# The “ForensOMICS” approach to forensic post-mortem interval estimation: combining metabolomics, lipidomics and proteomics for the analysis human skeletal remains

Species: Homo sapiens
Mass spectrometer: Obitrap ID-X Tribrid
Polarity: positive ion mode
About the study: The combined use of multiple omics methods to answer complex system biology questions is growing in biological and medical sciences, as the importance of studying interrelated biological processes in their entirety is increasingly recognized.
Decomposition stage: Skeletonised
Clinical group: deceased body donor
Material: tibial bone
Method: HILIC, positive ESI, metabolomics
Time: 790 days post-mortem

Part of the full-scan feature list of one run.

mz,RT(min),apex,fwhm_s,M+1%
428.2132,6.70,1.5e5,10,31
757.4182,6.71,5.9e4,6,-
302.1815,6.71,4.6e4,5,-
118.0970,6.74,1.1e5,6,-
173.4598,6.76,1.3e5,5,-
582.3697,6.76,1.2e5,2,-
398.2028,6.76,1.1e5,7,-
245.1600,6.76,1.0e5,5,-
343.1606,6.76,1.0e5,14,-
127.0974,6.76,1.0e5,6,-
344.1446,6.76,5.9e4,9,-
443.2603,6.76,5.1e4,7,-
387.1871,6.77,5.6e4,11,-
571.2472,6.78,1.4e5,5,28
594.3233,6.78,5.2e4,4,-
734.3104,6.78,5.2e4,4,-
114.0657,6.79,3.5e5,5,-
102.0910,6.79,1.8e5,9,-
625.7271,6.79,1.5e5,4,-
272.1232,6.79,1.2e5,13,-
565.3595,6.79,1.1e5,6,-
328.2321,6.79,1.0e5,5,-
179.1173,6.79,9.8e4,7,-
268.1283,6.79,9.8e4,20,-
420.1849,6.79,8.7e4,6,-
144.1014,6.79,8.6e4,5,-
201.1591,6.79,8.1e4,5,-
102.1273,6.79,7.5e4,5,-
220.1073,6.79,7.4e4,4,-
842.5254,6.79,7.2e4,2,-
274.2732,6.79,6.9e4,17,-
265.1537,6.79,5.5e4,2,-
430.2638,6.79,5.4e4,30,-
408.3677,6.79,5.3e4,42,-
474.2898,6.79,5.3e4,15,-
729.5900,6.79,5.1e4,8,-
339.1656,6.79,5.1e4,11,-
687.6378,6.79,5.1e4,4,-
399.2595,6.79,4.9e4,4,-
680.8048,6.79,4.9e4,4,-
151.0861,6.80,1.8e5,3,-
481.2183,6.80,8.2e4,6,-
754.4729,6.80,7.2e4,8,-
468.8152,6.80,6.6e4,5,-
475.2174,6.80,6.1e4,6,-
451.8137,6.80,5.7e4,5,-
588.2761,6.80,5.0e4,4,-
269.1123,6.82,9.5e4,6,-
546.1389,6.82,9.1e4,6,-
513.2687,6.82,8.3e4,5,-
592.1444,6.82,6.7e4,5,-
614.1264,6.82,6.5e4,5,-
172.1188,6.82,4.8e4,3,-
173.4596,6.82,3.2e5,4,-
228.0970,6.82,7.0e4,7,-
985.4489,6.82,6.1e4,3,52
597.3786,6.82,5.6e4,7,-
537.1915,6.83,1.0e5,6,-
538.2856,6.84,2.1e5,6,26
154.1081,6.85,3.3e5,4,-
539.0478,6.85,1.3e5,3,-
412.2183,6.85,9.8e4,7,-
637.1123,6.85,5.6e4,5,-
865.5939,6.85,5.2e4,24,-
568.3070,6.85,5.2e4,3,-
496.2363,6.85,5.1e4,5,-
143.1173,6.85,5.1e4,3,-
627.4338,6.85,5.0e4,3,-
214.1542,6.86,2.9e5,5,-
183.1484,6.86,1.7e5,6,-
258.1914,6.86,6.2e4,5,-
613.3291,6.86,5.0e4,7,-
510.8255,6.87,5.1e4,9,-
680.4777,6.87,4.7e4,9,-
469.2394,6.87,4.7e4,7,-
521.7711,6.88,2.7e5,12,15
570.7109,6.88,2.5e5,22,-
410.7871,6.88,2.1e5,8,-
469.7991,6.88,1.8e5,26,-
451.7888,6.88,1.2e5,10,-
127.0721,6.88,7.8e4,4,-
519.7758,6.88,6.3e4,17,-
429.8088,6.88,5.4e4,6,-
588.7213,6.88,4.7e4,26,-
489.8054,6.89,2.0e5,40,-
512.8208,6.89,2.0e5,37,-
568.7150,6.89,6.3e4,15,-
213.1338,6.90,1.2e5,5,-
427.8135,6.90,1.2e5,18,-
173.4623,6.91,1.9e5,3,-
651.1195,6.91,5.2e4,7,-
132.1014,6.92,1.0e5,5,-
666.9205,6.92,6.8e4,10,-
629.4691,6.92,5.8e4,21,-
718.0221,6.92,5.1e4,9,-
145.0966,6.93,3.6e5,23,-
157.1078,6.93,1.5e5,5,-
226.1178,6.93,7.2e4,8,-
112.0500,6.95,2.0e5,2,-
399.1980,6.95,9.4e4,5,-
